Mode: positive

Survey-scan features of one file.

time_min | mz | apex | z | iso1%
4.28 | 479.134 | 6.1e0 | - | -
4.29 | 633.128 | 2.7e1 | - | -
4.30 | 536.232 | 3.6e1 | - | -
4.30 | 325.045 | 2.3e1 | - | -
4.32 | 139.982 | 7.3e0 | - | -
4.33 | 111.985 | 1.7e1 | - | -
4.33 | 787.234 | 1.2e1 | - | -
4.33 | 100.007 | 3.0e0 | - | -
4.34 | 611.168 | 3.8e1 | - | -
4.35 | 115.964 | 1.5e1 | - | -
4.35 | 114.973 | 1.0e1 | - | -
4.35 | 102.015 | 6.1e0 | - | -
4.36 | 112.016 | 2.1e1 | - | -
4.36 | 612.162 | 1.4e1 | - | -
4.36 | 100.513 | 1.1e1 | - | -
4.36 | 156.967 | 9.9e0 | - | -
4.36 | 159.964 | 9.6e0 | - | -
4.37 | 567.170 | 2.2e1 | - | -
4.37 | 355.094 | 7.1e0 | - | -
4.38 | 105.036 | 2.3e1 | - | -
4.38 | 518.226 | 2.3e1 | - | -
4.40 | 158.007 | 1.2e1 | - | -
4.41 | 840.129 | 3.9e1 | - | -
4.41 | 111.980 | 1.4e1 | - | -
4.41 | 1411.366 | 4.0e1 | - | -
4.41 | 1465.311 | 3.2e1 | - | -
4.41 | 651.622 | 2.3e1 | - | -
4.41 | 517.044 | 7.8e0 | - | -
4.42 | 559.059 | 3.6e1 | - | -
4.42 | 678.577 | 1.5e1 | - | -
4.42 | 802.196 | 1.3e1 | - | -
4.42 | 100.508 | 6.1e0 | - | -
4.43 | 841.132 | 3.7e1 | - | -
4.43 | 171.997 | 1.2e1 | - | -
4.44 | 339.079 | 1.7e1 | - | -
4.46 | 420.173 | 7.1e0 | - | -
4.47 | 159.969 | 9.1e0 | - | -
4.47 | 112.017 | 1.9e1 | - | -
4.47 | 249.119 | 1.7e1 | - | -
4.47 | 580.193 | 1.4e1 | - | -
4.47 | 145.926 | 5.1e0 | - | -
4.48 | 139.986 | 1.1e1 | - | -
4.48 | 117.964 | 7.1e0 | - | -
4.49 | 771.218 | 2.5e1 | - | -
4.49 | 102.093 | 8.1e0 | - | -
4.50 | 736.750 | 2.0e1 | - | -
4.51 | 801.238 | 4.1e1 | - | -
4.51 | 536.227 | 2.2e1 | - | -
4.51 | 169.983 | 1.2e1 | - | -
4.51 | 112.957 | 1.1e1 | - | -
4.51 | 678.079 | 5.7e0 | - | -
4.52 | 654.133 | 3.4e1 | - | -
4.52 | 593.143 | 3.2e1 | - | -
4.52 | 716.146 | 2.4e1 | - | -
4.52 | 111.989 | 1.7e1 | - | -
4.52 | 127.040 | 7.1e0 | - | -
4.53 | 777.094 | 2.4e1 | 1 | 58
4.54 | 177.061 | 7.1e0 | - | -
4.56 | 100.511 | 1.7e1 | - | -
4.56 | 580.171 | 8.1e0 | - | -
4.56 | 112.521 | 5.1e0 | - | -
4.57 | 110.020 | 1.7e1 | - | -
4.57 | 142.972 | 6.1e0 | - | -
4.57 | 611.169 | 3.0e1 | - | -
4.59 | 788.213 | 1.4e1 | - | -
4.60 | 787.220 | 3.5e1 | - | -
4.60 | 130.009 | 9.1e0 | - | -
4.60 | 336.202 | 4.1e0 | - | -
4.61 | 145.935 | 1.2e1 | - | -
4.61 | 143.964 | 8.1e0 | - | -
4.62 | 347.175 | 2.3e1 | - | -
4.62 | 115.968 | 1.5e1 | - | -
4.63 | 112.015 | 1.5e1 | - | -
4.63 | 575.154 | 7.1e0 | - | -
4.64 | 505.214 | 2.7e1 | - | -
4.64 | 559.158 | 2.3e1 | - | -
4.65 | 114.966 | 1.1e1 | - | -
4.66 | 569.199 | 9.1e0 | - | -
4.67 | 609.178 | 3.4e1 | - | -
4.67 | 102.089 | 7.8e0 | - | -
4.68 | 625.174 | 3.0e1 | - | -
4.68 | 578.157 | 2.1e1 | - | -
4.68 | 540.249 | 1.3e1 | - | -
4.68 | 111.988 | 1.1e1 | - | -
4.68 | 403.156 | 6.2e0 | - | -
4.69 | 331.153 | 4.1e1 | - | -
4.69 | 522.214 | 8.7e0 | - | -
4.70 | 719.208 | 1.1e1 | - | -
4.70 | 100.511 | 8.8e0 | - | -
4.72 | 754.262 | 2.6e1 | - | -
4.74 | 159.965 | 1.4e1 | - | -
4.74 | 451.125 | 1.4e1 | - | -
4.74 | 340.079 | 1.4e1 | - | -
4.75 | 199.990 | 4.1e0 | - | -
4.76 | 235.179 | 5.1e0 | - | -
4.77 | 736.398 | 1.0e1 | - | -
4.78 | 158.004 | 1.6e1 | - | -
4.79 | 110.021 | 1.5e1 | - | -
4.79 | 186.961 | 3.6e1 | - | -
4.79 | 100.507 | 1.6e1 | - | -
4.79 | 114.972 | 1.2e1 | - | -
4.79 | 102.015 | 8.1e0 | - | -
4.80 | 578.148 | 1.6e1 | - | -
4.80 | 102.091 | 1.0e1 | - | -
4.81 | 207.065 | 2.9e1 | - | -
4.84 | 678.095 | 3.6e1 | - | -
4.85 | 195.068 | 2.7e1 | - | -
4.85 | 758.699 | 1.5e1 | - | -
4.86 | 1595.358 | 3.6e1 | - | -
4.86 | 1625.357 | 3.1e1 | - | -
4.86 | 814.187 | 2.4e1 | - | -
4.86 | 783.174 | 1.3e1 | - | -
4.86 | 784.188 | 6.1e0 | - | -
4.87 | 797.675 | 3.9e1 | - | -
4.87 | 413.068 | 3.8e1 | - | -
4.87 | 1542.428 | 3.2e1 | - | -
4.88 | 649.101 | 3.4e1 | - | -
4.89 | 251.183 | 7.1e0 | - | -
4.90 | 679.108 | 5.1e0 | - | -
4.90 | 140.962 | 6.2e0 | - | -
4.92 | 159.972 | 1.5e1 | - | -
4.92 | 111.987 | 1.5e1 | - | -
4.93 | 143.957 | 9.1e0 | - | -
4.93 | 102.014 | 8.1e0 | - | -
4.94 | 789.169 | 2.5e1 | - | -
4.94 | 115.964 | 1.9e1 | - | -
4.94 | 100.511 | 1.3e1 | - | -
4.94 | 258.895 | 5.1e0 | - | -
4.95 | 112.019 | 2.5e1 | - | -
4.95 | 748.111 | 9.1e0 | - | -
4.95 | 100.011 | 3.0e0 | - | -
4.96 | 154.998 | 1.7e1 | - | -
4.96 | 114.974 | 8.1e0 | - | -
4.96 | 567.182 | 3.6e1 | - | -
4.96 | 158.008 | 1.6e1 | - | -
4.97 | 111.520 | 7.1e0 | - | -
4.99 | 596.173 | 2.1e1 | - | -
4.99 | 115.967 | 1.5e1 | - | -
4.99 | 690.215 | 1.3e1 | - | -
4.99 | 126.963 | 7.1e0 | - | -
5.00 | 624.293 | 2.4e1 | - | -
5.00 | 100.508 | 1.2e1 | - | -
5.00 | 311.129 | 4.1e0 | - | -
5.01 | 594.273 | 3.5e1 | - | -
5.01 | 112.963 | 9.1e0 | - | -
5.01 | 534.223 | 8.5e0 | - | -
5.01 | 113.016 | 4.9e0 | - | -
5.02 | 331.082 | 2.3e1 | - | -
5.03 | 158.004 | 1.9e1 | - | -
5.03 | 102.092 | 1.3e1 | - | -
5.03 | 156.969 | 1.2e1 | - | -
5.04 | 569.821 | 3.2e1 | - | -
5.05 | 740.467 | 6.1e0 | - | -
5.06 | 115.968 | 1.6e1 | - | -
5.06 | 708.294 | 5.1e0 | - | -
5.07 | 131.088 | 7.1e0 | - | -
5.08 | 347.076 | 3.6e1 | - | -
5.08 | 594.265 | 3.1e1 | - | -
5.08 | 100.511 | 1.3e1 | - | -
5.08 | 102.035 | 5.1e0 | - | -
5.09 | 130.007 | 8.1e0 | - | -
5.09 | 208.951 | 3.0e0 | - | -
5.10 | 127.037 | 9.1e0 | - | -
5.10 | 111.516 | 6.1e0 | - | -
5.12 | 552.268 | 2.6e1 | - | -
5.12 | 743.228 | 2.5e1 | - | -
5.13 | 158.001 | 1.6e1 | - | -
5.13 | 838.733 | 1.5e1 | - | -
5.13 | 111.522 | 9.1e0 | - | -
5.14 | 773.225 | 3.2e1 | - | -
5.14 | 787.208 | 2.7e1 | - | -
5.18 | 112.020 | 2.0e1 | - | -
5.18 | 503.197 | 2.3e1 | - | -
5.18 | 655.197 | 1.8e1 | - | -
5.18 | 315.231 | 9.1e0 | - | -
5.19 | 433.124 | 3.5e1 | - | -
5.19 | 171.994 | 1.6e1 | - | -
5.19 | 579.162 | 5.1e0 | - | -
5.20 | 297.225 | 1.0e1 | - | -
5.20 | 114.969 | 1.0e1 | - | -
5.21 | 169.979 | 1.5e1 | - | -
5.21 | 139.986 | 1.3e1 | - | -
5.21 | 145.927 | 1.1e1 | - | -
5.22 | 100.511 | 1.1e1 | - | -
5.22 | 550.251 | 1.0e1 | - | -
5.23 | 105.035 | 1.5e1 | - | -
5.23 | 742.233 | 8.1e0 | - | -
5.23 | 158.002 | 1.6e1 | - | -
5.23 | 182.989 | 1.5e1 | - | -
5.23 | 100.508 | 1.5e1 | - | -
5.23 | 100.017 | 5.1e0 | - | -
5.24 | 177.058 | 9.0e0 | - | -
5.24 | 220.160 | 4.1e0 | - | -
5.26 | 159.979 | 1.0e1 | - | -
5.26 | 102.089 | 8.1e0 | - | -
5.27 | 115.965 | 1.5e1 | - | -
5.28 | 494.748 | 1.8e1 | - | -
5.29 | 354.097 | 3.6e1 | - | -
5.29 | 1530.306 | 3.5e1 | - | -
5.29 | 469.044 | 1.0e1 | - | -
5.29 | 130.010 | 6.1e0 | - | -
5.29 | 497.725 | 5.1e0 | - | -
5.29 | 140.963 | 5.1e0 | - | -
5.29 | 492.919 | 2.1e1 | - | -
5.29 | 1477.425 | 9.1e0 | - | -
5.30 | 633.093 | 2.9e1 | - | -
5.30 | 522.244 | 2.6e1 | - | -
5.30 | 1043.202 | 1.3e1 | - | -
5.30 | 634.077 | 1.3e1 | - | -
5.31 | 509.137 | 1.5e1 | - | -
5.33 | 145.930 | 9.4e0 | - | -
5.34 | 169.981 | 1.9e1 | - | -
5.34 | 846.207 | 1.0e1 | - | -
5.34 | 241.896 | 9.1e0 | - | -
5.34 | 801.206 | 1.3e1 | - | -
5.35 | 133.101 | 3.1e1 | - | -
5.35 | 158.008 | 1.3e1 | - | -
5.36 | 284.076 | 1.4e1 | - | -
5.36 | 1008.810 | 5.1e0 | - | -
5.37 | 115.969 | 1.1e1 | - | -
5.37 | 700.173 | 1.1e1 | - | -
5.39 | 139.991 | 1.6e1 | - | -
5.39 | 137.966 | 7.1e0 | - | -
5.40 | 110.019 | 2.3e1 | - | -
5.40 | 111.982 | 1.9e1 | - | -
5.40 | 837.268 | 1.1e1 | - | -
5.40 | 145.935 | 1.3e1 | - | -
5.40 | 241.887 | 1.2e1 | - | -
5.41 | 112.017 | 3.0e1 | - | -
5.41 | 836.279 | 9.1e0 | - | -
5.45 | 115.965 | 1.9e1 | - | -
5.45 | 102.093 | 1.3e1 | - | -
5.45 | 730.228 | 9.1e0 | - | -
5.49 | 744.211 | 3.9e1 | - | -
5.49 | 143.958 | 7.6e0 | - | -
5.50 | 139.990 | 9.4e0 | - | -
5.50 | 546.050 | 7.1e0 | - | -
5.51 | 737.244 | 2.1e1 | - | -
5.51 | 692.210 | 1.8e1 | - | -
5.51 | 775.175 | 1.7e1 | - | -
5.51 | 111.518 | 1.1e1 | - | -
5.52 | 177.058 | 2.3e1 | - | -
5.52 | 714.207 | 1.9e1 | - | -
5.52 | 145.926 | 1.2e1 | - | -
5.52 | 130.006 | 6.1e0 | - | -
5.53 | 517.174 | 2.0e1 | - | -
5.53 | 762.208 | 8.3e0 | - | -
5.53 | 766.710 | 5.1e0 | - | -
5.54 | 491.125 | 1.6e1 | - | -
5.54 | 184.987 | 1.5e1 | - | -
5.54 | 720.516 | 6.1e0 | - | -
5.54 | 113.017 | 4.1e0 | - | -
5.55 | 801.213 | 3.7e1 | 1 | 43
5.55 | 100.506 | 1.1e1 | - | -
5.55 | 178.065 | 5.1e0 | - | -
5.56 | 761.225 | 2.7e1 | - | -
5.56 | 574.172 | 2.9e1 | - | -
5.56 | 837.271 | 6.3e0 | - | -
5.57 | 156.969 | 1.3e1 | - | -
5.57 | 339.103 | 4.1e0 | - | -
5.58 | 100.511 | 1.6e1 | - | -
5.58 | 803.238 | 9.1e0 | - | -
5.58 | 554.157 | 7.1e0 | - | -
5.59 | 154.997 | 1.9e1 | - | -
5.59 | 158.008 | 1.4e1 | - | -
5.61 | 114.972 | 1.4e1 | - | -
5.64 | 110.020 | 1.9e1 | - | -
5.64 | 102.089 | 9.1e0 | - | -
5.65 | 563.302 | 1.0e1 | - | -
5.65 | 564.278 | 4.1e0 | - | -
5.66 | 169.978 | 2.0e1 | - | -
5.66 | 115.970 | 1.8e1 | - | -
5.66 | 145.942 | 1.4e1 | - | -
5.67 | 127.969 | 5.1e0 | - | -
5.67 | 100.511 | 1.9e1 | - | -
5.68 | 241.883 | 1.6e1 | - | -
5.68 | 184.985 | 1.4e1 | - | -
5.71 | 111.524 | 9.1e0 | - | -
5.72 | 102.099 | 7.1e0 | - | -
5.74 | 772.221 | 2.1e1 | - | -
5.75 | 112.017 | 2.7e1 | - | -
5.75 | 330.072 | 2.1e1 | - | -
5.75 | 156.965 | 1.5e1 | - | -
5.75 | 100.015 | 6.1e0 | - | -
5.75 | 625.172 | 5.1e0 | - | -
5.75 | 519.264 | 5.1e0 | - | -
5.77 | 158.004 | 2.0e1 | - | -
5.78 | 115.966 | 1.8e1 | - | -
5.79 | 241.891 | 1.4e1 | - | -
5.79 | 145.929 | 1.3e1 | - | -
5.81 | 171.995 | 1.6e1 | - | -
5.81 | 184.987 | 1.4e1 | - | -
5.82 | 112.016 | 3.2e1 | - | -
5.82 | 130.010 | 1.3e1 | - | -
5.82 | 112.957 | 1.2e1 | - | -
5.83 | 102.029 | 6.1e0 | - | -
5.84 | 169.983 | 1.7e1 | - | -
5.84 | 493.146 | 1.4e1 | - | -
5.84 | 117.957 | 9.2e0 | - | -
5.84 | 241.884 | 9.1e0 | - | -
5.85 | 1314.495 | 9.2e0 | - | -
5.86 | 159.962 | 1.3e1 | - | -
5.86 | 117.962 | 7.2e0 | - | -
5.86 | 114.969 | 5.1e0 | - | -
5.87 | 110.017 | 1.8e1 | - | -
5.87 | 776.252 | 8.1e0 | - | -
5.88 | 115.968 | 1.8e1 | - | -
5.89 | 112.017 | 2.9e1 | - | -
5.89 | 232.984 | 1.6e1 | - | -
5.89 | 329.994 | 3.2e1 | - | -
5.89 | 278.988 | 1.7e1 | - | -
5.90 | 139.040 | 3.3e1 | - | -
5.90 | 112.014 | 2.6e1 | - | -
5.90 | 112.961 | 1.1e1 | - | -
5.91 | 111.986 | 2.2e1 | - | -
5.91 | 236.942 | 1.3e1 | - | -
5.92 | 690.202 | 8.1e0 | - | -
5.93 | 358.143 | 1.6e1 | - | -
5.93 | 142.955 | 4.3e0 | - | -
5.94 | 158.003 | 1.9e1 | - | -
5.95 | 946.334 | 5.1e0 | - | -
5.97 | 130.007 | 1.1e1 | - | -
5.98 | 182.989 | 1.7e1 | - | -
5.99 | 154.995 | 2.2e1 | - | -
5.99 | 201.012 | 1.2e1 | - | -
5.99 | 911.287 | 3.0e0 | - | -
6.00 | 110.016 | 1.8e1 | - | -
6.00 | 112.958 | 1.2e1 | - | -
6.00 | 224.000 | 5.9e0 | - | -
6.01 | 115.964 | 1.9e1 | - | -
6.02 | 158.011 | 1.6e1 | - | -
6.02 | 353.085 | 1.2e1 | - | -
6.02 | 199.986 | 5.4e0 | - | -
6.03 | 631.181 | 1.4e1 | - | -
6.04 | 169.975 | 1.5e1 | - | -
6.04 | 131.968 | 7.1e0 | - | -
6.04 | 126.961 | 5.1e0 | - | -
6.04 | 147.973 | 4.6e0 | - | -
6.05 | 699.196 | 3.7e1 | - | -
6.05 | 127.975 | 3.0e0 | - | -
6.06 | 201.013 | 9.1e0 | - | -
6.06 | 113.018 | 5.1e0 | - | -
6.07 | 557.171 | 1.8e1 | - | -
6.07 | 182.991 | 1.7e1 | - | -
6.08 | 115.967 | 1.6e1 | - | -
6.08 | 102.015 | 7.1e0 | - | -
6.09 | 154.995 | 2.0e1 | - | -
6.09 | 117.936 | 6.1e0 | - | -
6.10 | 493.142 | 1.3e1 | - | -
6.10 | 112.961 | 1.1e1 | - | -
6.11 | 828.296 | 4.1e0 | - | -
6.11 | 153.014 | 4.1e0 | - | -
6.12 | 114.973 | 1.1e1 | - | -
6.12 | 1002.408 | 4.1e0 | - | -
6.13 | 137.991 | 4.1e0 | - | -
6.14 | 171.997 | 1.2e1 | - | -
6.15 | 169.977 | 1.5e1 | - | -
6.15 | 145.933 | 1.4e1 | - | -
6.16 | 169.982 | 1.9e1 | - | -
6.16 | 112.021 | 2.5e1 | - | -
6.17 | 130.006 | 9.4e0 | - | -
6.17 | 126.966 | 6.1e0 | - | -
6.18 | 112.960 | 2.1e1 | - | -
6.18 | 159.965 | 1.4e1 | - | -
6.18 | 102.094 | 1.2e1 | - | -
6.21 | 342.319 | 2.7e1 | - | -
6.21 | 111.520 | 7.1e0 | - | -
6.22 | 139.985 | 1.4e1 | - | -
6.22 | 171.988 | 1.5e1 | - | -
6.23 | 158.005 | 1.5e1 | - | -
6.23 | 102.014 | 9.1e0 | - | -
6.23 | 643.179 | 5.1e0 | - | -
6.24 | 110.019 | 3.4e1 | - | -
6.25 | 102.130 | 4.1e0 | - | -
6.26 | 115.078 | 1.4e1 | - | -
6.27 | 139.990 | 1.7e1 | - | -
6.27 | 176.977 | 6.1e0 | - | -
6.27 | 689.213 | 3.8e1 | - | -
6.27 | 117.971 | 6.1e0 | - | -
6.29 | 169.986 | 2.1e1 | - | -
6.29 | 111.523 | 1.1e1 | - | -
6.30 | 179.145 | 2.4e1 | - | -
6.30 | 690.196 | 1.2e1 | - | -
6.31 | 481.327 | 1.7e1 | - | -
6.31 | 112.517 | 7.8e0 | - | -
6.32 | 102.096 | 9.9e0 | - | -
6.32 | 130.012 | 7.2e0 | - | -
6.33 | 141.000 | 4.7e0 | - | -
6.33 | 126.953 | 5.1e0 | - | -
6.34 | 669.188 | 1.9e1 | - | -
6.35 | 115.966 | 2.0e1 | - | -
6.36 | 158.007 | 1.5e1 | - | -
6.37 | 158.002 | 1.4e1 | - | -
6.38 | 779.249 | 3.9e1 | - | -
6.38 | 817.207 | 2.7e1 | 1 | 67
6.38 | 1579.453 | 2.2e1 | - | -
6.38 | 1610.372 | 1.0e1 | - | -
6.39 | 806.182 | 3.4e1 | - | -
6.39 | 177.059 | 3.3e1 | - | -
6.39 | 833.143 | 1.9e1 | - | -
